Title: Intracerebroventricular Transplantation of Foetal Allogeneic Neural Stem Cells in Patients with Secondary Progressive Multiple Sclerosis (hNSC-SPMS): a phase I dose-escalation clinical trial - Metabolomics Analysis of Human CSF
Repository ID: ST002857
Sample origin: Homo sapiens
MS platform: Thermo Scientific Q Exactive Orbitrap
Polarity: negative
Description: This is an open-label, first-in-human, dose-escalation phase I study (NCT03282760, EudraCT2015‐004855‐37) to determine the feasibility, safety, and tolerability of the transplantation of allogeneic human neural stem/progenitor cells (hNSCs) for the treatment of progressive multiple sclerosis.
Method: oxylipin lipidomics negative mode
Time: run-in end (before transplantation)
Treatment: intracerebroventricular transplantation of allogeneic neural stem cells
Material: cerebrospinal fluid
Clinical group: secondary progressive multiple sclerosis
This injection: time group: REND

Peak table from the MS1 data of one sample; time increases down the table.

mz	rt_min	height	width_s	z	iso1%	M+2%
379.9298	1.47	2.4e4	4	-	-	-
146.9225	1.48	6.9e4	39	-	-	-
146.0239	1.48	6.1e4	8	-	-	-
170.0928	1.48	4.6e4	61	-	-	-
337.8910	1.48	4.4e4	7	-	-	-
193.0978	1.48	4.1e4	67	-	-	-
225.1243	1.48	3.4e4	46	-	-	-
461.9100	1.48	3.1e4	4	-	-	-
210.1245	1.48	3.1e4	64	-	-	-
331.8560	1.48	2.7e4	6	-	-	-
393.9437	1.48	2.7e4	4	-	-	-
291.8852	1.48	8.4e4	8	-	-	-
302.9222	1.48	4.8e4	6	-	-	-
357.9658	1.48	2.9e4	5	-	-	-
397.9412	1.48	2.3e4	3	-	-	-
180.1137	1.48	2.2e4	11	-	-	-
301.9142	1.49	9.6e4	7	-	-	-
300.9999	1.49	8.8e4	6	-	-	-
328.9952	1.49	5.4e4	6	-	-	-
284.9558	1.49	4.9e4	6	-	-	-
345.9405	1.49	4.9e4	6	-	-	-
447.9181	1.49	3.3e4	6	-	-	-
339.8879	1.49	3.1e4	6	-	-	-
301.9585	1.49	2.9e4	4	-	-	-
166.0866	1.49	2.9e4	29	-	-	-
213.0254	1.50	3.3e5	6	-	-	-
411.9591	1.50	2.8e5	6	1	18	-
312.9511	1.50	2.8e5	5	1	11	-
311.9431	1.50	2.4e5	6	-	-	-
329.9537	1.50	2.0e5	6	1	13	-
167.0194	1.50	1.6e5	6	-	-	-
357.9487	1.50	1.1e5	6	-	-	-
479.9707	1.50	1.0e5	4	1	28	-
141.0660	1.50	9.5e4	71	-	-	-
182.0929	1.50	8.4e4	65	-	-	-
302.9959	1.50	6.8e4	6	-	-	-
188.9486	1.50	6.7e4	120	-	-	-
403.9724	1.50	6.5e4	6	-	-	-
255.9530	1.50	5.9e4	6	-	-	-
469.9416	1.50	5.8e4	4	-	-	-
315.9489	1.50	5.5e4	6	-	-	-
283.9480	1.50	5.1e4	6	-	-	-
459.9133	1.50	4.6e4	4	-	-	-
601.9930	1.50	3.8e4	3	-	-	-
303.9114	1.50	3.7e4	5	-	-	-
152.0708	1.50	3.0e4	76	-	-	-
170.0816	1.50	2.7e4	23	-	-	-
275.0010	1.50	2.7e4	4	-	-	-
433.9649	1.50	2.7e4	4	-	-	-
451.9760	1.50	2.6e4	4	-	-	-
244.9979	1.50	2.5e4	2	-	-	-
347.9370	1.50	2.4e4	4	-	-	-
293.8826	1.50	5.1e4	7	-	-	-
319.9246	1.50	3.4e4	6	-	-	-
214.0248	1.50	3.4e4	5	-	-	-
215.0223	1.50	2.7e4	3	-	-	-
407.9308	1.50	2.7e4	5	-	-	-
471.9387	1.50	2.4e4	2	-	-	-
355.9693	1.51	8.6e4	6	-	-	-
223.1087	1.52	2.6e4	17	-	-	-
146.0814	1.52	4.0e4	51	-	-	-
156.0658	1.52	3.5e4	62	-	-	-
172.0972	1.52	3.2e4	28	-	-	-
241.0393	1.52	2.6e4	20	-	-	-
252.1356	1.52	2.4e4	15	-	-	-
213.0777	1.52	2.2e4	4	-	-	-
224.0315	1.53	5.6e4	2	-	-	-
255.1353	1.53	3.3e4	66	-	-	-
205.0980	1.53	2.4e4	39	-	-	-
156.0770	1.53	2.2e4	3	-	-	-
126.0550	1.54	1.5e5	75	-	-	-
186.8992	1.54	2.5e4	27	-	-	-
379.9067	1.54	2.4e4	8	-	-	-
175.0871	1.54	2.4e4	7	-	-	-
183.1133	1.57	5.5e4	69	-	-	-
241.1195	1.57	4.1e4	64	-	-	-
234.1248	1.57	3.7e4	64	-	-	-
190.9203	1.57	2.3e4	3	-	-	-
138.0551	1.58	1.2e5	69	-	-	-
208.1089	1.58	7.6e4	65	-	-	-
181.0977	1.58	7.3e4	73	-	-	-
176.9979	1.58	2.5e4	13	-	-	-
192.1138	1.59	4.1e4	65	-	-	-
328.9041	1.59	2.2e4	4	-	-	-
224.1040	1.60	3.4e4	60	-	-	-
209.0930	1.60	3.3e4	63	-	-	-
259.1201	1.60	3.2e4	65	-	-	-
250.1198	1.60	2.4e4	4	-	-	-
310.8547	1.60	3.3e4	30	-	-	-
241.8922	1.60	2.6e4	32	-	-	-
122.0237	1.60	2.5e4	26	-	-	-
223.1087	1.60	2.3e4	13	-	-	-
122.0712	1.62	2.5e4	34	-	-	-
320.8868	1.62	2.3e4	11	-	-	-
182.8961	1.62	2.3e4	20	-	-	-
196.0723	1.63	2.4e4	4	-	-	-
102.9475	1.63	7.5e4	142	-	-	-
144.9584	1.63	6.5e4	130	-	-	-
138.0299	1.63	3.2e4	29	-	-	-
143.0816	1.64	3.6e4	60	-	-	-
365.8884	1.64	2.5e4	35	-	-	-
171.0769	1.65	4.1e4	59	-	-	-
155.0706	1.65	2.2e4	7	-	-	-
187.0065	1.65	2.3e5	10	-	-	-
155.0818	1.65	1.5e5	68	-	-	-
181.8969	1.65	5.0e4	37	-	-	-
215.8684	1.65	2.8e4	9	-	-	-
105.9346	1.65	2.2e4	7	-	-	-
307.8563	1.66	5.8e4	45	-	-	-
157.0611	1.66	4.4e4	64	-	-	-
297.9011	1.66	3.2e4	36	-	-	-
212.1039	1.66	3.1e4	56	-	-	-
211.1086	1.66	2.9e4	41	-	-	-
180.1136	1.66	2.3e4	11	-	-	-
179.9357	1.67	1.2e5	52	-	-	-
260.1156	1.67	2.7e4	20	-	-	-
251.1153	1.67	2.7e4	23	-	-	-
198.0881	1.67	4.2e4	62	-	-	-
199.8046	1.67	2.7e4	16	-	-	-
271.2283	1.67	2.2e4	4	-	-	-
205.8394	1.68	4.4e4	33	-	-	-
196.8942	1.68	3.6e4	65	-	-	-
161.0713	1.69	4.1e4	66	-	-	-
129.0659	1.69	4.0e4	55	-	-	-
195.0771	1.69	3.7e4	62	-	-	-
195.0883	1.69	2.5e4	16	-	-	-
229.1444	1.69	2.2e4	9	-	-	-
123.0553	1.69	2.1e5	74	-	-	-
193.9262	1.69	7.9e4	98	-	-	-
585.9818	1.69	4.8e4	42	1	42	-
129.0295	1.69	2.5e4	3	-	-	-
207.9309	1.70	2.2e5	61	-	-	-
149.0711	1.70	1.5e5	70	-	-	-
167.0819	1.70	1.0e5	69	-	-	-
179.0820	1.70	7.1e4	65	-	-	-
220.1090	1.70	6.5e4	66	-	-	-
168.1135	1.70	4.9e4	64	-	-	-
222.0884	1.70	3.9e4	64	-	-	-
123.9454	1.70	3.3e4	51	-	-	-
258.9789	1.70	2.6e4	15	-	-	-
112.9980	1.70	2.6e4	100	-	-	-
198.9360	1.70	2.5e4	20	-	-	-
229.0689	1.70	2.3e4	2	-	-	-
199.1084	1.70	2.3e4	7	-	-	-
169.0975	1.71	6.9e4	69	-	-	-
197.0928	1.71	5.5e4	71	-	-	-
169.0612	1.71	4.8e4	65	-	-	-
151.0392	1.71	4.1e4	11	-	-	-
205.0727	1.71	3.4e4	25	-	-	-
149.0347	1.71	2.8e4	26	-	-	-
235.9261	1.71	1.9e5	65	-	-	-
194.0931	1.71	1.2e5	63	-	-	-
165.0662	1.71	9.6e4	66	-	-	-
138.0663	1.71	8.7e4	67	-	-	-
188.0825	1.71	6.9e4	67	-	-	-
209.1042	1.71	3.3e4	54	-	-	-
309.8568	1.71	2.7e4	32	-	-	-
218.9471	1.71	2.6e4	19	-	-	-
170.0816	1.71	2.2e4	3	-	-	-
153.0661	1.72	1.0e5	69	-	-	-
145.9299	1.72	6.2e4	62	-	-	-
235.1201	1.72	5.3e4	64	-	-	-
185.0926	1.72	3.2e4	51	-	-	-
172.0510	1.72	2.8e4	19	-	-	-
156.0770	1.72	2.3e4	12	-	-	-
137.0710	1.73	2.0e5	72	-	-	-
176.0823	1.73	1.1e5	68	-	-	-
181.0613	1.73	3.0e4	14	-	-	-
228.0890	1.73	2.8e4	24	-	-	-
237.0993	1.73	2.6e4	29	-	-	-
119.0337	1.73	7.7e4	19	-	-	-
233.1044	1.73	5.2e4	64	-	-	-
152.9037	1.73	2.6e4	40	-	-	-
208.0725	1.73	2.3e4	7	-	-	-
183.9123	1.74	4.1e4	47	-	-	-
210.0882	1.74	3.8e4	60	-	-	-
141.0296	1.74	2.8e4	39	-	-	-
352.8545	1.74	2.8e4	22	-	-	-
278.8536	1.74	2.7e4	17	-	-	-
175.0870	1.74	2.2e4	9	-	-	-
150.0664	1.75	3.0e5	69	-	-	-
239.9031	1.75	7.9e4	59	-	-	-
183.0770	1.75	7.2e4	68	-	-	-
197.8075	1.75	6.2e4	18	-	-	-
221.1043	1.75	6.1e4	64	-	-	-
207.8364	1.75	4.8e4	24	-	-	-
587.9790	1.75	4.1e4	43	-	-	-
218.0934	1.75	3.8e4	60	-	-	-
177.0664	1.75	3.6e4	63	-	-	-
168.0659	1.75	2.6e4	65	-	-	-
116.0342	1.75	2.3e4	29	-	-	-
238.1198	1.75	2.2e4	31	-	-	-
168.0771	1.75	7.2e4	66	-	-	-
146.9224	1.75	7.2e4	3	-	-	-
195.8104	1.75	4.8e4	18	-	-	-
163.0506	1.75	2.7e4	17	-	-	-
256.1305	1.75	2.3e4	8	-	-	-
206.0932	1.76	9.1e4	65	-	-	-
245.9833	1.76	3.1e4	56	-	-	-
146.9377	1.77	2.4e5	68	-	-	-
236.1042	1.77	4.4e4	62	-	-	-
232.1092	1.77	3.4e4	59	-	-	-
257.9138	1.77	3.3e4	37	-	-	-
163.9406	1.77	2.5e4	18	-	-	-
250.1199	1.77	2.3e4	9	-	-	-
245.1043	1.77	3.6e4	67	-	-	-
230.1046	1.77	3.5e4	63	-	-	-
108.0555	1.77	2.6e4	24	-	-	-
235.9445	1.78	1.6e5	65	-	-	-
105.0446	1.78	7.6e4	69	-	-	-
147.0555	1.78	7.0e4	68	-	-	-
192.0774	1.78	6.3e4	65	-	-	-
202.0730	1.78	3.8e4	27	-	-	-
151.0617	1.78	3.5e4	27	-	-	-
125.8984	1.78	2.7e4	14	-	-	-
155.9506	1.78	2.3e4	22	-	-	-
227.9125	1.78	2.2e4	19	-	-	-
253.9553	1.79	9.2e4	38	-	-	-
137.0458	1.79	3.0e4	20	-	-	-
229.8742	1.79	2.9e4	36	-	-	-
214.0734	1.79	2.7e4	20	-	-	-
199.0621	1.79	2.3e4	10	-	-	-
164.9304	1.79	5.1e4	37	-	-	-
281.9503	1.80	4.0e4	37	-	-	-
223.1199	1.80	3.1e4	35	-	-	-
218.1045	1.80	2.7e4	31	-	-	-
124.0505	1.81	1.8e5	68	-	-	-
131.0605	1.81	4.5e4	68	-	-	-
231.0885	1.81	2.9e4	33	-	-	-
130.0400	1.81	3.0e5	71	1	9	-
190.0981	1.81	8.9e4	68	-	-	-
196.1087	1.81	6.3e4	63	-	-	-
202.0983	1.81	5.3e4	66	-	-	-
327.9744	1.81	3.4e4	47	-	-	-
274.1315	1.81	3.2e4	24	-	-	-
151.0697	1.81	2.7e4	42	-	-	-
181.0612	1.81	2.6e4	5	-	-	-
121.0508	1.82	1.5e5	31	-	-	-
146.0715	1.82	8.2e4	67	-	-	-
144.0558	1.82	7.7e4	65	-	-	-
193.1090	1.82	3.7e4	61	-	-	-
202.9645	1.82	3.0e4	53	-	-	-
191.0568	1.82	2.8e4	20	-	-	-
117.0447	1.82	2.7e4	31	-	-	-
129.0448	1.82	2.5e4	37	-	-	-
158.0352	1.82	2.4e4	14	-	-	-
203.0935	1.82	1.0e5	66	-	-	-
111.0552	1.82	5.6e4	67	-	-	-
158.0716	1.82	3.4e4	35	-	-	-
229.0686	1.82	2.5e4	3	-	-	-
216.0889	1.83	3.8e4	27	-	-	-
190.0729	1.83	3.3e4	27	-	-	-
195.0882	1.83	2.3e4	2	-	-	-
132.0557	1.84	2.2e5	66	-	-	-
159.0668	1.84	1.3e5	32	-	-	-
133.0510	1.84	1.0e5	29	-	-	-
204.1139	1.84	5.0e4	68	-	-	-
161.0825	1.84	4.4e4	28	-	-	-
176.0922	1.84	4.3e4	65	-	-	-
154.0977	1.84	4.1e4	66	-	-	-
231.1250	1.84	4.0e4	63	-	-	-
206.0820	1.84	3.0e4	11	-	-	-
174.0773	1.84	2.6e4	33	-	-	-
731.1779	1.84	2.2e4	5	-	-	-
120.0556	1.84	3.5e5	69	1	7	-
164.0822	1.84	1.8e5	70	-	-	-
147.0667	1.84	1.1e5	34	-	-	-
146.9224	1.84	7.3e4	4	-	-	-
247.1202	1.84	4.9e4	64	-	-	-
172.0622	1.84	4.8e4	19	-	-	-
179.0931	1.84	4.2e4	67	-	-	-
198.0781	1.84	3.3e4	31	-	-	-
169.0501	1.84	2.5e4	58	-	-	-
191.0934	1.85	1.0e5	66	-	-	-
229.1093	1.85	6.5e4	69	-	-	-
147.9203	1.85	5.8e4	95	-	-	-
134.0714	1.85	4.5e4	66	-	-	-
219.1250	1.85	3.6e4	61	-	-	-
232.1202	1.85	3.4e4	35	-	-	-
135.0666	1.85	3.0e4	24	-	-	-
190.0618	1.85	2.7e4	22	-	-	-
118.9315	1.85	2.6e4	68	-	-	-
210.0781	1.85	2.4e4	8	-	-	-
184.0621	1.85	2.3e4	11	-	-	-
171.0669	1.86	1.1e5	32	-	-	-
186.0780	1.86	5.3e4	25	-	-	-
179.1013	1.86	5.0e4	63	-	-	-
204.0887	1.86	2.7e4	26	-	-	-
258.1361	1.86	2.6e4	13	-	-	-
162.0777	1.86	2.3e4	8	-	-	-
225.0075	1.86	3.2e5	3	-	-	-
107.0351	1.86	1.1e5	29	-	-	-
226.0067	1.86	4.0e4	3	-	-	-
256.1206	1.86	2.9e4	25	-	-	-
242.1047	1.86	2.8e4	20	-	-	-
227.0041	1.86	2.8e4	2	-	-	-
190.9494	1.86	2.7e4	28	-	-	-
131.0354	1.87	1.4e5	29	-	-	-
205.1092	1.87	1.0e5	63	-	-	-
165.0549	1.87	3.2e4	9	-	-	-
127.0138	1.87	3.0e4	130	-	-	-
275.1517	1.87	2.5e4	43	-	-	-
149.9360	1.88	9.6e4	122	-	-	-
146.9224	1.88	8.2e4	9	-	-	-
215.0930	1.88	7.0e4	80	-	-	-
224.0314	1.88	5.7e4	11	-	-	-
165.0774	1.88	3.9e4	62	-	-	-
136.8933	1.88	3.9e4	4	-	-	-
335.9609	1.88	2.3e4	26	-	-	-
165.0186	1.88	4.8e4	42	-	-	-
244.1205	1.88	3.6e4	57	-	-	-
236.0930	1.88	3.2e4	5	-	-	-
212.0938	1.88	2.5e4	6	-	-	-
217.1093	1.89	1.1e5	63	-	-	-
255.0877	1.89	6.4e4	4	-	-	-
183.0664	1.89	3.1e4	54	-	-	-
180.1136	1.89	2.3e4	7	-	-	-
192.9284	1.90	6.9e4	137	-	-	-
200.0936	1.90	3.2e4	25	-	-	-
328.9041	1.90	2.3e4	30	-	-	-
118.9257	1.90	7.7e4	90	-	-	-
191.9468	1.90	4.6e4	126	-	-	-
119.0603	1.91	5.4e4	70	-	-	-
140.0582	1.91	3.1e4	65	-	-	-
154.9274	1.91	2.6e4	36	-	-	-
140.0819	1.92	3.0e4	57	-	-	-
117.9275	1.92	2.8e5	146	-	-	-
174.8865	1.92	2.7e4	41	-	-	-
194.9238	1.93	3.3e4	92	-	-	-
147.9567	1.94	3.6e4	63	-	-	-
263.1517	1.94	2.3e4	8	-	-	-
157.0861	1.94	1.7e5	32	-	-	-
243.0182	1.94	8.1e4	3	-	-	-
152.9672	1.94	2.8e4	3	-	-	-
316.9482	1.96	2.8e4	45	-	-	-
104.9526	1.98	2.2e4	56	-	-	-
216.8535	1.99	3.7e4	55	-	-	-
660.0009	1.99	2.8e4	40	-	-	-
280.9897	1.99	2.5e4	40	-	-	-
114.9329	2.00	8.1e4	139	-	-	-
258.9162	2.01	2.3e4	15	-	-	-
661.9982	2.02	2.6e4	40	-	-	-
184.0973	2.02	2.2e4	19	-	-	-
273.0984	2.03	4.0e4	23	-	-	-
240.9110	2.03	2.4e4	22	-	-	-
288.0895	2.05	2.5e4	2	-	-	-
389.0917	2.05	2.4e4	2	-	-	-
343.1401	2.07	5.3e4	4	-	-	-
224.0928	2.07	2.6e4	17	-	-	-
297.1346	2.07	6.1e4	6	-	-	-
180.9168	2.07	2.3e4	14	-	-	-
227.9126	2.08	2.4e4	12	-	-	-
154.9952	2.10	2.7e4	80	-	-	-
178.9932	2.10	2.2e4	10	-	-	-
543.2819	2.11	3.5e4	2	-	-	-
249.9783	2.12	1.9e5	9	-	-	-
239.9494	2.12	2.6e4	8	-	-	-
596.0106	2.13	3.9e4	43	-	-	-
360.2396	2.13	2.3e4	2	-	-	-
281.9686	2.14	1.0e5	8	-	-	-
321.9999	2.14	4.5e4	8	-	-	-
261.1355	2.14	4.3e4	46	-	-	-
213.0773	2.14	3.4e4	39	-	-	-
309.9812	2.14	2.9e4	6	-	-	-
125.0960	2.14	2.7e4	20	-	-	-
356.9878	2.14	2.3e4	6	-	-	-
289.9061	2.15	1.2e5	6	-	-	-
349.9173	2.15	5.7e4	5	-	-	-
169.0862	2.15	3.9e4	91	-	-	-
381.0265	2.15	3.6e4	3	-	-	-
345.1559	2.15	3.0e4	5	-	-	-
271.1191	2.15	2.8e4	36	-	-	-
315.9294	2.15	2.8e4	5	-	-	-
197.0816	2.15	2.6e4	32	-	-	-
308.9839	2.15	2.4e4	5	-	-	-
431.9616	2.15	2.3e5	4	1	21	-
269.2125	2.15	1.2e5	150	-	-	-
253.0151	2.15	1.1e5	4	-	-	-
166.0434	2.15	1.1e5	31	-	-	-
265.9651	2.15	6.0e4	5	-	-	-
499.9496	2.15	5.8e4	4	-	-	-
266.9628	2.15	3.9e4	5	-	-	-
279.0309	2.15	3.8e4	5	-	-	-
335.8887	2.15	3.6e4	5	-	-	-
308.9930	2.15	3.3e4	3	-	-	-
427.9900	2.15	3.2e4	3	-	-	-
262.9702	2.15	3.0e4	4	-	-	-
155.0705	2.15	3.0e4	66	-	-	-
246.9669	2.15	2.9e4	4	-	-	-
221.9749	2.15	2.8e4	3	-	-	-
292.9869	2.15	2.5e4	41	-	-	-
211.0460	2.16	2.7e5	3	-	-	-
255.0108	2.16	2.7e5	4	-	-	-
382.0055	2.16	2.2e5	3	1	23	-
220.9756	2.16	2.1e5	4	-	-	-
281.0101	2.16	1.8e5	5	-	-	-
451.9884	2.16	1.7e5	3	1	24	14
254.9369	2.16	1.6e5	5	-	-	-
167.0369	2.16	1.6e5	37	-	-	-
307.9480	2.16	1.6e5	5	-	-	-
